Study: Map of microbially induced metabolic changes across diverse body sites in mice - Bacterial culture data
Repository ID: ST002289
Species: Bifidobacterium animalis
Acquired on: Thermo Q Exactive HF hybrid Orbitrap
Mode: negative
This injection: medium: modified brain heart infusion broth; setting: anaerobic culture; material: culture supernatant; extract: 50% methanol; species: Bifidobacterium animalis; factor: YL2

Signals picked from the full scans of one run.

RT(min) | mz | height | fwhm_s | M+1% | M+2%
5.75 | 101.980 | 1.7e4 | 14 | - | -
5.77 | 305.097 | 4.7e4 | 7 | - | -
5.77 | 112.051 | 3.5e4 | 5 | - | -
5.77 | 197.006 | 3.4e4 | 19 | - | -
5.77 | 144.967 | 2.3e4 | 18 | - | -
5.77 | 89.009 | 1.1e4 | 18 | - | -
5.78 | 88.012 | 5.3e4 | 17 | 14 | -
5.78 | 372.114 | 4.2e4 | 16 | - | -
5.78 | 308.097 | 2.1e4 | 7 | - | -
5.78 | 234.938 | 2.0e4 | 16 | - | -
5.78 | 256.058 | 1.9e4 | 6 | - | -
5.78 | 204.050 | 1.6e4 | 7 | - | -
5.78 | 152.057 | 1.4e4 | 9 | - | -
5.80 | 427.218 | 3.5e4 | 4 | 18 | -
5.80 | 362.134 | 2.3e4 | 4 | - | -
5.80 | 311.139 | 1.5e4 | 4 | - | -
5.80 | 333.075 | 1.3e4 | 4 | - | -
5.80 | 409.217 | 1.2e4 | 4 | - | -
5.80 | 254.012 | 1.1e4 | 4 | - | -
5.80 | 344.057 | 1.1e4 | 4 | - | -
5.81 | 249.134 | 1.0e5 | 4 | 12 | 8
5.81 | 411.233 | 6.2e4 | 4 | 20 | 20
5.81 | 265.131 | 5.9e4 | 4 | 10 | 28
5.81 | 329.079 | 5.5e4 | 4 | 11 | 53
5.81 | 339.152 | 4.0e4 | 4 | - | -
5.81 | 365.129 | 3.4e4 | 4 | - | -
5.81 | 230.152 | 3.3e4 | 4 | - | -
5.81 | 287.113 | 2.9e4 | 4 | - | -
5.81 | 336.152 | 2.7e4 | 4 | - | -
5.81 | 313.116 | 2.7e4 | 4 | - | -
5.81 | 261.108 | 2.7e4 | 5 | - | -
5.81 | 514.260 | 2.6e4 | 4 | - | -
5.81 | 162.066 | 2.3e4 | 41 | - | -
5.81 | 450.244 | 1.9e4 | 4 | - | -
5.81 | 481.298 | 1.8e4 | 3 | - | -
5.81 | 355.027 | 1.8e4 | 4 | - | -
5.81 | 341.168 | 1.6e4 | 4 | - | -
5.81 | 515.236 | 1.5e4 | 3 | - | -
5.81 | 185.165 | 1.3e4 | 4 | - | -
5.81 | 295.140 | 1.3e4 | 4 | - | -
5.81 | 273.108 | 1.3e4 | 4 | - | -
5.81 | 317.170 | 1.3e4 | 5 | - | -
5.81 | 269.149 | 1.1e4 | 5 | - | -
5.81 | 440.101 | 1.1e4 | 18 | - | -
5.81 | 375.084 | 1.0e4 | 4 | - | -
5.81 | 327.138 | 1.0e4 | 4 | - | -
5.81 | 558.385 | 1.0e4 | 4 | - | -
5.82 | 468.244 | 1.3e4 | 6 | - | -
5.82 | 357.024 | 1.0e4 | 4 | - | -
5.83 | 425.239 | 7.5e4 | 4 | 18 | -
5.83 | 359.084 | 4.8e4 | 4 | - | -
5.83 | 438.111 | 3.8e4 | 7 | 16 | -
5.83 | 369.176 | 3.4e4 | 5 | - | -
5.83 | 375.139 | 1.2e4 | 7 | - | -
5.83 | 217.034 | 1.0e4 | 4 | - | -
5.84 | 217.082 | 4.5e4 | 6 | - | -
5.84 | 376.150 | 2.5e4 | 4 | - | -
5.84 | 165.891 | 1.1e4 | 12 | - | -
5.86 | 137.986 | 1.2e4 | 7 | - | -
5.86 | 158.045 | 1.2e4 | 7 | - | -
5.87 | 133.015 | 5.4e4 | 4 | - | -
5.87 | 295.971 | 3.8e4 | 5 | - | -
5.87 | 189.051 | 3.7e4 | 5 | - | -
5.87 | 151.038 | 3.1e4 | 4 | - | -
5.87 | 286.016 | 3.0e4 | 5 | - | -
5.87 | 196.047 | 2.7e4 | 4 | - | -
5.87 | 227.077 | 2.6e4 | 5 | - | -
5.87 | 316.096 | 2.0e4 | 4 | - | -
5.87 | 392.142 | 1.9e4 | 7 | - | -
5.87 | 363.958 | 1.8e4 | 5 | - | -
5.87 | 146.045 | 1.7e4 | 7 | - | -
5.87 | 404.144 | 1.5e4 | 4 | - | -
5.87 | 438.147 | 1.5e4 | 5 | - | -
5.87 | 186.018 | 1.4e4 | 4 | - | -
5.87 | 249.966 | 1.4e4 | 5 | - | -
5.87 | 380.203 | 1.2e4 | 4 | - | -
5.87 | 234.002 | 1.2e4 | 4 | - | -
5.88 | 257.113 | 9.4e4 | 5 | 13 | -
5.88 | 374.207 | 4.6e4 | 23 | 23 | -
5.88 | 396.137 | 3.0e4 | 4 | - | -
5.88 | 350.132 | 2.4e4 | 4 | - | -
5.88 | 145.941 | 2.2e4 | 35 | - | -
5.88 | 364.126 | 2.0e4 | 4 | - | -
5.88 | 376.222 | 1.9e4 | 4 | - | -
5.88 | 87.023 | 1.2e4 | 16 | - | -
5.89 | 261.126 | 7.6e4 | 4 | 11 | -
5.89 | 316.165 | 3.0e4 | 4 | - | -
5.89 | 187.071 | 2.4e4 | 6 | - | -
5.89 | 360.122 | 1.5e4 | 4 | - | -
5.89 | 329.109 | 1.2e4 | 5 | - | -
5.91 | 403.160 | 1.6e4 | 4 | - | -
5.92 | 232.938 | 9.2e4 | 20 | 5 | -
5.92 | 430.027 | 3.4e4 | 32 | - | -
5.92 | 171.986 | 1.6e4 | 20 | - | -
5.92 | 89.009 | 1.0e4 | 4 | - | -
5.93 | 116.928 | 9.7e4 | 23 | - | -
5.93 | 356.145 | 6.4e4 | 5 | 18 | -
5.93 | 189.931 | 3.1e4 | 34 | - | -
5.93 | 185.949 | 2.6e4 | 34 | - | -
5.93 | 144.959 | 2.5e4 | 25 | - | -
5.93 | 240.910 | 2.3e4 | 28 | - | -
5.93 | 300.925 | 1.9e4 | 18 | - | -
5.93 | 178.919 | 1.4e4 | 22 | - | -
5.93 | 170.870 | 1.2e4 | 21 | - | -
5.93 | 267.071 | 1.1e4 | 18 | - | -
5.94 | 127.001 | 3.7e4 | 15 | - | -
5.94 | 136.909 | 3.5e4 | 27 | - | -
5.94 | 439.218 | 2.0e4 | 5 | - | -
5.94 | 338.857 | 1.8e4 | 28 | - | -
5.94 | 634.268 | 1.5e4 | 4 | - | -
5.94 | 124.001 | 1.2e4 | 19 | - | -
5.94 | 126.880 | 1.1e4 | 18 | - | -
5.96 | 215.066 | 2.1e4 | 6 | - | -
5.97 | 471.259 | 9.6e4 | 5 | 26 | -
5.97 | 295.140 | 9.3e4 | 5 | 11 | -
5.97 | 334.150 | 5.7e4 | 5 | 12 | -
5.97 | 337.150 | 3.7e4 | 5 | 17 | -
5.97 | 182.896 | 2.3e4 | 25 | - | -
5.97 | 339.166 | 1.9e4 | 6 | - | -
5.97 | 285.111 | 1.6e4 | 6 | - | -
5.97 | 482.260 | 1.5e4 | 4 | - | -
5.97 | 256.935 | 1.3e4 | 28 | - | -
5.97 | 342.129 | 1.3e4 | 5 | - | -
5.97 | 269.130 | 1.1e4 | 4 | - | -
5.98 | 180.899 | 7.3e4 | 25 | - | -
5.98 | 243.097 | 1.3e4 | 8 | - | -
5.99 | 516.181 | 3.4e4 | 5 | 21 | -
5.99 | 362.134 | 1.5e4 | 4 | - | -
6.01 | 242.077 | 8.2e4 | 5 | 8 | -
6.01 | 144.943 | 6.5e4 | 26 | - | -
6.01 | 129.019 | 6.3e4 | 5 | - | -
6.01 | 228.061 | 4.6e4 | 5 | - | -
6.01 | 288.082 | 4.5e4 | 5 | 11 | -
6.01 | 173.008 | 3.7e4 | 5 | - | -
6.01 | 314.134 | 2.8e4 | 5 | - | -
6.01 | 463.179 | 2.6e4 | 4 | - | -
6.01 | 85.029 | 2.1e4 | 5 | - | -
6.01 | 296.064 | 1.5e4 | 22 | - | -
6.01 | 194.990 | 1.2e4 | 5 | - | -
6.01 | 498.015 | 1.2e4 | 22 | - | -
6.02 | 327.129 | 8.5e4 | 5 | 14 | -
6.02 | 235.925 | 6.3e4 | 43 | - | -
6.02 | 229.118 | 5.1e4 | 6 | 10 | -
6.02 | 225.060 | 4.6e4 | 8 | 8 | -
6.02 | 336.857 | 4.5e4 | 19 | - | -
6.02 | 191.928 | 3.2e4 | 30 | - | -
6.02 | 199.021 | 3.0e4 | 28 | - | -
6.02 | 186.113 | 1.9e4 | 8 | - | -
6.02 | 174.001 | 1.2e4 | 12 | - | -
6.03 | 129.016 | 2.5e4 | 15 | - | -
6.03 | 465.158 | 2.2e4 | 5 | - | -
6.03 | 231.043 | 2.1e4 | 5 | - | -
6.05 | 104.035 | 2.0e4 | 6 | - | -
6.05 | 345.141 | 1.5e4 | 5 | - | -
6.05 | 360.122 | 1.3e4 | 5 | - | -
6.05 | 404.144 | 1.3e4 | 4 | - | -
6.06 | 253.082 | 1.7e4 | 16 | - | -
6.06 | 259.056 | 1.2e4 | 8 | - | -
6.07 | 314.207 | 7.6e4 | 4 | 14 | -
6.07 | 136.862 | 7.5e4 | 35 | - | -
6.07 | 355.161 | 5.3e4 | 4 | 12 | -
6.07 | 553.121 | 3.1e4 | 4 | 23 | -
6.07 | 136.861 | 2.5e4 | 33 | - | -
6.07 | 147.938 | 2.2e4 | 27 | - | -
6.07 | 98.906 | 1.6e4 | 20 | - | -
6.07 | 138.859 | 1.2e4 | 33 | - | -
6.07 | 256.081 | 1.0e4 | 13 | - | -
6.08 | 491.153 | 6.2e4 | 5 | 22 | -
6.08 | 360.195 | 3.6e4 | 5 | 13 | -
6.08 | 543.166 | 2.7e4 | 4 | 27 | -
6.08 | 559.140 | 1.7e4 | 5 | - | -
6.08 | 454.194 | 1.7e4 | 4 | - | -
6.11 | 311.100 | 2.9e4 | 5 | - | -
6.11 | 327.063 | 1.8e4 | 4 | - | -
6.11 | 396.212 | 1.5e4 | 4 | - | -
6.11 | 296.129 | 1.3e4 | 4 | - | -
6.11 | 468.244 | 1.2e4 | 4 | - | -
6.12 | 369.176 | 4.0e4 | 4 | 17 | -
6.12 | 378.126 | 2.5e4 | 5 | - | -
6.12 | 201.037 | 1.6e4 | 13 | - | -
6.12 | 100.953 | 1.3e4 | 23 | - | -
6.12 | 170.969 | 1.2e4 | 20 | - | -
6.13 | 388.116 | 3.1e4 | 4 | - | -
6.13 | 274.888 | 2.0e4 | 16 | - | -
6.13 | 147.941 | 1.9e4 | 27 | - | -
6.13 | 172.985 | 1.6e4 | 12 | - | -
6.13 | 362.134 | 1.4e4 | 4 | - | -
6.13 | 118.930 | 1.4e4 | 15 | - | -
6.13 | 299.097 | 1.4e4 | 6 | - | -
6.13 | 399.187 | 1.1e4 | 7 | - | -
6.14 | 150.055 | 4.1e4 | 12 | - | -
6.14 | 302.149 | 3.2e4 | 4 | - | -
6.16 | 188.932 | 1.0e5 | 30 | - | -
6.16 | 340.222 | 8.8e4 | 14 | 21 | -
6.16 | 293.149 | 4.7e4 | 4 | 16 | -
6.16 | 229.045 | 4.1e4 | 5 | - | -
6.16 | 414.064 | 3.5e4 | 16 | 12 | -
6.16 | 306.093 | 2.7e4 | 15 | - | -
6.16 | 123.911 | 2.4e4 | 7 | - | -
6.16 | 113.008 | 1.9e4 | 12 | - | -
